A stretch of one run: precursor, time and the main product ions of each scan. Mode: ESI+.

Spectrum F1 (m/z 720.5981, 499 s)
720.5982	100
717.4837	1
649.8047	1
630.0108	1
512.3845	1
394.2485	1
388.3111	1
368.3530	1
361.7719	1
312.2981	1
311.2940	3
309.3319	1
309.2766	8
308.2958	1
302.2523	1
297.2857	1
285.2563	1
283.2663	2
273.1980	1
271.2380	2
256.2391	7
255.2321	17
228.2006	2
227.2025	23
220.1545	1
201.1658	1
200.1824	1
199.1685	4
199.1322	1
189.1647	1
177.1577	1
171.1417	2
135.0815	1
133.0886	1
99.0789	1
97.1016	1

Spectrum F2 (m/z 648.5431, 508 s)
648.5420	11
425.2881	2
283.2638	8
257.2393	2
256.2394	17
255.2335	95
228.2060	15
227.2027	100
199.1705	7

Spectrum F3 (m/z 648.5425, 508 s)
648.5414	11
283.2657	16
256.2368	14
255.2340	100
228.2052	10
227.2031	78
200.1756	2
199.1707	19
199.1318	2
171.1409	3
81.0703	2

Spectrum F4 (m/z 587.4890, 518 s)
311.2975	3
284.2688	5
283.2671	16
256.2377	13
255.2329	100
228.2056	10
227.2012	84
200.1746	3
199.1683	16

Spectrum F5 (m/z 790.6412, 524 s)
790.6370	35
788.5061	3
787.5836	3
786.6129	3
534.2971	2
348.1877	2
313.3014	3
312.2950	6
311.2951	31
310.2833	10
309.2795	79
284.2589	7
283.2653	36
273.2595	3
255.2304	2
250.8060	2
228.2030	15
227.2027	100
219.1721	2
199.1382	2
186.1183	2
184.0698	3
175.1331	2
135.1186	2
133.0853	6
117.0895	3
108.0897	3
89.0585	3
87.0459	2
83.0868	2

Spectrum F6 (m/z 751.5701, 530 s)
751.5688	100
749.6273	1
748.6257	2
310.2845	2
309.2817	3
228.2090	1
227.2026	2
117.0915	1

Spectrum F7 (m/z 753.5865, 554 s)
753.5886	100
735.9149	1
714.1987	1
712.3998	1
711.3834	3
710.3871	4
709.3853	9
709.2996	1
695.8312	1
695.3375	1
694.3619	1
693.3525	1
525.3766	1
387.2080	1
331.1439	1
311.3022	1
284.2690	2
283.2663	1
271.0798	1
256.2384	1
255.2419	1
253.0692	1
219.0974	2
133.1031	1

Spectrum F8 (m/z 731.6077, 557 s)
312.2995	17
311.2973	100
311.2491	3
285.2754	2
284.2679	16
283.2666	73
257.2401	5
256.2364	7
255.2352	72
228.2061	22
227.2022	87
123.1199	2
121.1001	2
83.0865	3

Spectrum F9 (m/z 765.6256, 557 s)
765.6245	100
763.6516	1
762.6683	1
762.5467	1
761.6664	1
750.8615	1
644.2080	1
643.3923	1
523.2303	1
496.2713	1
439.2014	1
312.2981	2
311.3011	1
285.2748	1
284.2669	1
283.2700	1
234.1473	1
227.2018	1
176.1514	1
101.0707	1

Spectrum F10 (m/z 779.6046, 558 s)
779.6069	100
778.0426	1
777.6761	14
777.5757	1
777.3168	1
776.6667	20
776.2654	1
775.6374	1
772.2964	1
664.4666	1
663.4595	2
638.2511	1
604.3733	1
578.1760	1
551.3068	1
498.5226	1
498.3382	1
498.2676	1
496.2407	1
495.2833	2
471.2528	1
437.2963	1
328.0775	1
312.2974	1
311.2993	5
310.2886	4
309.2856	2
306.2045	2
284.2862	1
283.2677	3
256.2404	1
255.2374	4
227.1985	1
183.7796	1
175.1513	1

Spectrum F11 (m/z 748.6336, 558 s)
748.6423	45
731.6807	6
711.3773	7
710.3785	10
709.3677	9
708.2775	5
705.4669	6
693.3627	5
663.4536	11
637.4922	5
525.3868	7
521.3810	6
497.3669	5
471.1532	5
439.2070	8
312.2986	61
311.2980	100
310.2885	5
304.1973	5
285.2896	9
285.2507	5
284.2719	33
283.2666	89
272.0993	6
256.2420	5
255.2319	69
253.2154	7
229.2058	9
228.2071	28
227.2020	100
223.1095	6
209.1254	5
200.1396	5
163.1477	5
133.0872	6
83.0622	7

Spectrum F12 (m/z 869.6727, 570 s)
869.6719	100
866.7636	1
866.7300	1
865.7111	5
847.5853	1
614.4315	1
595.2996	1
594.2814	2
593.2797	11
593.2184	1
592.2700	5
534.2634	3
533.2576	8
517.2194	1
505.2242	1
473.2446	1
462.2805	1
462.2362	1
461.2305	2
460.2283	3
459.2205	2
447.2392	1
445.2094	1
444.1929	1
434.2423	1
432.2258	1
418.1804	1
417.1750	1
416.1946	1
403.1953	1
402.1449	1
309.2820	2
285.2697	1
284.2677	4
283.2649	6
256.2387	1

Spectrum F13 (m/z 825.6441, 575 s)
825.6449	100
822.8008	1
822.6799	1
821.6849	1
803.5114	1
775.0941	1
629.1940	1
536.3941	1
407.9439	1
340.3238	1
322.2036	1
284.2642	1
283.2661	7
264.2729	1
168.1180	1
125.0975	1

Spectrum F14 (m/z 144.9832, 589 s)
144.9839	30
123.9635	11
121.9674	100

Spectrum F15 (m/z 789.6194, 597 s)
789.6212	100
787.7119	1
787.6836	1
787.5887	2
786.6683	2
786.5538	1
786.4184	1
785.6786	1
771.1928	1
769.5092	1
747.4738	1
661.4364	1
519.2806	1
507.5080	1
507.3516	1
352.0183	1
311.2993	2
310.2837	1
309.2888	2
297.2820	1
283.2603	2
255.2426	1
227.1563	1
225.1656	1
186.1161	1
185.0831	1
184.2146	1
166.1188	1
159.1404	1
149.0990	1
135.1027	1
121.1025	1
121.0677	1
87.0372	1

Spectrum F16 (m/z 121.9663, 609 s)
121.9678	100
119.9687	12
113.9642	16
110.0125	15
98.9442	9
80.9319	11

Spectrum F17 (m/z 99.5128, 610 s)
97.0092	100
96.0083	16
93.9562	11
88.0041	28
87.0043	12
77.9977	10

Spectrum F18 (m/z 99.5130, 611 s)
98.0089	14
97.0328	3
97.0104	100
96.0099	34
89.0031	8
88.0250	2
88.0042	39
87.9036	3
87.0046	28
80.0001	3
79.0002	7
77.9986	5
74.9388	3

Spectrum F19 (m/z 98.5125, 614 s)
97.0082	16
96.0094	70
95.0115	7
89.0039	5
88.0221	9
88.0065	10
87.9669	6
87.0047	100
86.0061	15
77.9981	8

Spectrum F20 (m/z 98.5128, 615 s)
96.0103	100
95.0121	7
90.9473	7
88.0266	8
87.0043	59
86.0071	22
77.9982	8

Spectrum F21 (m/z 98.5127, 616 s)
97.0116	11
96.0097	100
95.0126	14
87.0050	52
78.0011	13

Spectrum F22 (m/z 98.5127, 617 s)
97.0093	9
96.0082	100
95.0108	9
90.9482	13
87.0045	97
86.0069	10
77.9964	11

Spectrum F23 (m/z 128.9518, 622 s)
128.9513	100
125.9641	4
124.9716	3
118.9661	12
118.9457	4
115.9753	4
114.9718	98
103.9567	9

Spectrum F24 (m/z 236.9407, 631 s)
236.9390	16
235.1612	7
232.9355	7
231.9401	13
227.9599	7
226.8899	7
225.8930	9
219.9275	8
219.8760	9
213.9237	100
212.9403	7
205.8795	9
204.9543	31
203.9392	51
201.8722	14
199.9776	7
197.9380	6
197.8855	7
195.9260	9
186.9359	24
185.9295	7
183.8944	10
170.9404	10
169.9295	14
168.9262	11
167.8611	7
166.9339	7
161.9158	7
154.9680	12
149.9096	9
149.0581	8
137.9682	7
133.9112	7
131.9761	8
120.0808	7
113.9600	10

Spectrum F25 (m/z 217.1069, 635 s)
217.1074	100
210.8790	8
193.9814	6
193.0677	5
178.9955	10
175.9731	8
173.0803	7
169.9480	3
160.9359	9
156.9723	10
144.9854	7
118.9434	9
114.9494	7
113.9630	19
98.9507	9
97.9707	6

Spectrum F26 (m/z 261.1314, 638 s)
261.1331	100
254.8775	14
237.9079	15
226.9419	18
226.8965	8
210.0030	6
206.9310	15
198.8951	14
190.9532	9
189.9614	18
156.9769	21

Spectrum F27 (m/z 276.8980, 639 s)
276.8976	18
275.1406	14
255.8799	12
254.9513	10
253.8727	22
252.8689	20
251.8887	10
243.9019	10
240.9429	14
236.9404	10
234.9600	16
231.9360	45
231.8994	17
226.8925	36
214.9228	13
213.9236	100
210.9242	11
205.9148	12
204.9471	23
203.9392	25
201.9264	13
200.0130	11
198.8926	10
197.8918	11
195.9137	11
192.8988	10
186.9355	16
183.9004	11
169.9367	35
168.9265	13
166.9334	14
156.9819	16
133.9533	15
129.0648	11
111.8690	18
105.0297	12

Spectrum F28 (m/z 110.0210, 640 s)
108.0175	17
107.0217	16
106.0155	16
105.0154	9
99.0109	12
98.0166	22
97.0102	11
96.0625	6
96.0471	5
96.0093	100
95.0115	28
87.0053	91
86.0078	21

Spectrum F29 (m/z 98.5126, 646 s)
96.0101	100
95.0112	13
90.8832	10
88.9531	8
88.0720	13
87.0041	81
86.0077	13

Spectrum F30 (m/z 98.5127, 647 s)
97.0100	12
96.0096	100
95.0108	53
87.0527	5
87.0060	43
86.0067	15
77.9961	7

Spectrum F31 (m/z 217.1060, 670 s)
217.1051	100
211.9435	6
197.9435	4
194.9878	9
151.9374	9
131.9754	6
127.8764	9
123.1151	12
117.9677	15
105.9346	8

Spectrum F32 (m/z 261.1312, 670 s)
261.1325	100
253.8738	5
226.8894	10
191.9946	7
178.9769	10
167.9717	13
154.9642	14
132.9595	11
81.0693	12

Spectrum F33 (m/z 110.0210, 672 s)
106.0153	10
105.0054	11
99.9522	8
98.9474	9
98.0126	5
96.0097	100
95.0128	17
87.0033	59
86.0080	11

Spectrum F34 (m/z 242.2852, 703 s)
242.2866	100
85.1038	13

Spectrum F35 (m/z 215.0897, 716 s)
215.0901	100
109.1043	16

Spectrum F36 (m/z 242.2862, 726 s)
242.2863	100
207.9684	6
205.1564	3
200.9416	4
187.0836	4
110.0243	4
85.1028	12
84.9876	3

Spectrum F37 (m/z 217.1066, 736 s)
217.1082	100
215.0919	20
198.1956	12

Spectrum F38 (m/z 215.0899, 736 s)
215.0881	100
187.0902	10
157.0331	9

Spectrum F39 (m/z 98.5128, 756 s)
96.0107	100
90.9483	11
87.0029	14
86.0056	11
83.9985	11

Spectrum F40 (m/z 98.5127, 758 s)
97.0082	5
96.0102	46
95.0113	7
90.9482	7
88.0074	4
87.0041	100
86.0078	9
78.0011	7

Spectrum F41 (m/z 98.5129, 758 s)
97.0099	23
96.0105	100
95.0115	8
93.8595	5
88.9515	3
88.0048	8
87.0058	53
86.0090	10
77.0742	5

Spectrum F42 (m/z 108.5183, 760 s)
107.0114	33
106.9602	34
105.0156	12
104.0164	39
98.0135	43
97.0114	17
96.0104	68
88.0039	89
87.0030	100
86.0062	34
80.9305	26

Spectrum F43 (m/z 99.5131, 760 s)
97.0097	64
96.0095	98
95.0398	10
90.0017	8
88.0045	17
87.0038	100
84.9469	10
78.9979	10

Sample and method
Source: Homo sapiens
Mass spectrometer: maXis
Extract: 90% ethanol
Material: feces (swab extract)
Project: AMG 500 09202016
